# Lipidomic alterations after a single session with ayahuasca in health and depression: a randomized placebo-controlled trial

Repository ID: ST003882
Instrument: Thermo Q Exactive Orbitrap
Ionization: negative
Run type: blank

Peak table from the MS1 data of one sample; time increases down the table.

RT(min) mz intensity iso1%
11.25 977.9218 2.3e5 -
11.25 519.1489 2.3e5 -
11.25 313.2388 2.2e5 -
11.25 266.1516 2.2e5 -
11.26 250.9816 3.4e5 -
11.26 1076.5935 2.6e5 -
11.26 355.0107 2.3e5 -
11.27 963.5513 4.1e5 64
11.27 187.1339 3.1e5 -
11.27 764.6003 2.1e5 -
11.28 336.9644 3.7e5 -
11.28 476.9834 3.6e5 -
11.28 447.2239 2.6e5 -
11.28 224.0233 2.5e5 -
11.28 150.0017 2.3e5 -
11.29 802.8104 3.1e5 -
11.29 300.0802 2.5e5 -
11.29 670.5738 2.4e5 -
11.31 202.0294 3.4e5 -
11.31 1075.5926 2.7e5 -
11.31 341.2229 2.2e5 -
11.31 477.2712 2.2e5 -
11.32 417.3223 3.1e5 -
11.32 489.2706 2.9e5 -
11.32 457.2803 2.2e5 -
11.32 555.3020 1.7e5 -
11.33 276.9587 3.7e5 -
11.33 1111.5678 3.7e5 -
11.33 621.0010 3.3e5 -
11.33 487.2906 3.0e5 -
11.33 807.6206 2.8e5 -
11.33 216.9889 2.4e5 -
11.33 469.1579 2.3e5 -
11.33 135.0451 2.1e5 -
11.34 873.5869 4.0e5 -
11.34 859.6175 3.9e5 -
11.34 362.9818 3.8e5 -
11.34 843.8539 3.7e5 -
11.34 962.5536 3.6e5 -
11.34 591.3188 2.8e5 -
11.34 401.1815 2.7e5 -
11.34 592.2805 2.7e5 -
11.34 102.8507 2.1e5 -
11.35 357.2284 2.6e5 -
11.35 355.1758 1.7e5 -
11.37 144.1110 2.8e5 -
11.37 425.3273 2.3e5 -
11.37 194.9886 2.1e5 -
11.38 469.0291 3.2e5 -
11.38 257.0519 2.6e5 -
11.38 245.1394 2.5e5 -
11.38 200.1737 2.2e5 -
11.38 216.9177 1.8e5 -
11.38 467.2053 1.8e5 -
11.39 301.0107 2.7e5 -
11.39 465.9866 2.3e5 -
11.39 317.1240 2.1e5 -
11.39 267.1235 2.1e5 -
11.39 296.0655 2.1e5 -
11.39 389.2901 1.7e5 -
11.40 661.5486 2.5e5 -
11.40 141.0123 2.3e5 -
11.40 385.2597 2.0e5 -
11.41 700.6175 3.9e5 -
11.41 844.8575 2.3e5 -
11.41 320.1098 2.2e5 -
11.41 270.9261 2.2e5 -
11.41 495.2245 2.2e5 -
11.41 848.6539 2.2e5 -
11.41 321.1555 2.0e5 -
11.43 217.0135 3.8e5 -
11.43 521.5304 3.6e5 -
11.43 549.5615 2.7e5 -
11.43 281.1744 2.5e5 -
11.44 231.0873 2.3e5 -
11.45 885.9004 3.3e5 -
11.45 141.0532 1.8e5 -
11.46 549.5251 3.1e5 -
11.46 238.9897 2.4e5 -
11.46 309.1110 2.1e5 -
11.46 112.0768 2.0e5 -
11.46 423.4208 1.8e5 -
11.46 533.2960 1.8e5 -
11.46 211.0976 1.8e5 -
11.46 171.0662 1.7e5 -
11.49 283.2281 2.2e5 -
11.49 202.9969 2.1e5 -
11.49 193.9619 1.8e5 -
11.49 341.2229 1.7e5 -
11.50 485.3085 2.8e5 -
11.50 422.3020 2.8e5 -
11.50 297.0080 2.4e5 -
11.50 561.3268 2.2e5 -
11.50 108.9965 2.0e5 -
11.50 198.1134 2.0e5 -
11.50 359.2438 1.9e5 -
11.50 217.0875 1.7e5 -
11.50 141.0612 1.5e5 -
11.51 515.3000 3.2e5 -
11.51 470.2796 3.2e5 -
11.51 387.1661 2.9e5 -
11.51 387.2389 2.1e5 -
11.51 545.3325 1.8e5 -
11.52 703.7337 4.1e5 -
11.52 283.1183 2.5e5 -
11.52 365.2361 2.3e5 -
11.52 591.3183 2.2e5 -
11.52 464.0156 2.1e5 -
11.52 471.2596 2.0e5 -
11.52 434.9319 2.0e5 -
11.52 435.2238 1.9e5 -
11.52 383.3168 1.7e5 -
11.53 343.1397 3.1e5 -
11.55 501.3068 2.1e5 -
11.55 151.0764 1.5e5 -
11.56 369.1276 2.8e5 -
11.56 341.1371 2.2e5 -
11.56 704.7364 2.2e5 -
11.56 461.2756 2.2e5 -
11.56 197.0818 1.9e5 -
11.56 467.3738 1.9e5 -
11.56 279.1004 1.5e5 -
11.57 717.7497 3.6e5 48
11.57 170.9112 2.5e5 -
11.57 273.0981 1.9e5 -
11.57 409.4046 1.9e5 -
11.58 394.2704 2.9e5 -
11.58 746.7829 2.7e5 -
11.58 419.2396 2.2e5 -
11.58 452.2936 2.2e5 -
11.58 165.0668 2.2e5 -
11.58 144.1110 1.8e5 -
11.58 216.9889 1.7e5 -
11.59 172.1424 3.8e5 -
11.59 745.7805 3.3e5 -
11.59 243.0874 2.4e5 -
11.59 110.9757 2.2e5 -
11.59 380.1573 2.2e5 -
11.59 217.0169 1.4e5 -
11.61 459.2235 2.9e5 -
11.61 847.6520 2.8e5 -
11.61 211.0975 2.1e5 -
11.61 231.1238 2.0e5 -
11.61 347.2075 2.0e5 -
11.61 627.0180 1.9e5 -
11.61 432.9508 1.9e5 -
11.61 267.2330 1.9e5 -
11.61 353.1988 1.4e5 -
11.62 287.0447 2.7e5 -
11.62 489.1910 2.6e5 -
11.62 150.0018 2.3e5 -
11.62 125.0971 2.3e5 -
11.62 591.5718 2.2e5 -
11.62 297.1705 2.2e5 -
11.63 383.1434 3.5e5 -
11.63 358.9618 3.1e5 -
11.63 173.0041 2.8e5 -
11.63 323.1691 2.6e5 -
11.63 337.1421 2.0e5 -
11.63 197.1182 2.0e5 -
11.64 759.7955 3.7e5 70
11.64 359.2439 2.9e5 -
11.64 365.2362 2.8e5 -
11.64 577.5923 2.6e5 -
11.64 531.3171 2.6e5 -
11.64 406.2884 2.2e5 -
11.64 494.2238 1.8e5 -
11.64 317.1241 1.8e5 -
11.64 335.1267 1.8e5 -
11.64 178.9782 1.7e5 -
11.67 541.3229 3.0e5 -
11.67 341.1602 2.6e5 -
11.67 353.3061 2.1e5 -
11.67 465.9865 1.9e5 -
11.68 669.2956 2.4e5 -
11.68 101.0608 2.0e5 -
11.68 423.4207 1.8e5 -
11.69 271.1553 3.1e5 -
11.69 519.1489 2.6e5 -
11.69 387.2753 1.7e5 -
11.70 447.2711 3.1e5 -
11.70 301.0106 2.7e5 -
11.70 198.9755 2.3e5 -
11.70 475.1744 2.3e5 -
11.70 255.0875 2.1e5 -
11.70 591.6082 2.0e5 -
11.70 108.9965 2.0e5 -
11.70 545.3324 1.9e5 -
11.70 141.0920 1.6e5 -
11.70 216.9176 1.6e5 -
11.71 323.2206 3.5e5 -
11.71 351.2518 2.4e5 -
11.71 415.2705 2.1e5 -
11.71 605.6236 2.1e5 -
11.73 489.2703 3.8e5 -
11.73 801.8428 2.8e5 -
11.73 1163.8952 2.7e5 72
11.73 227.0536 2.6e5 -
11.73 341.3058 2.5e5 -
11.74 211.1339 3.7e5 -
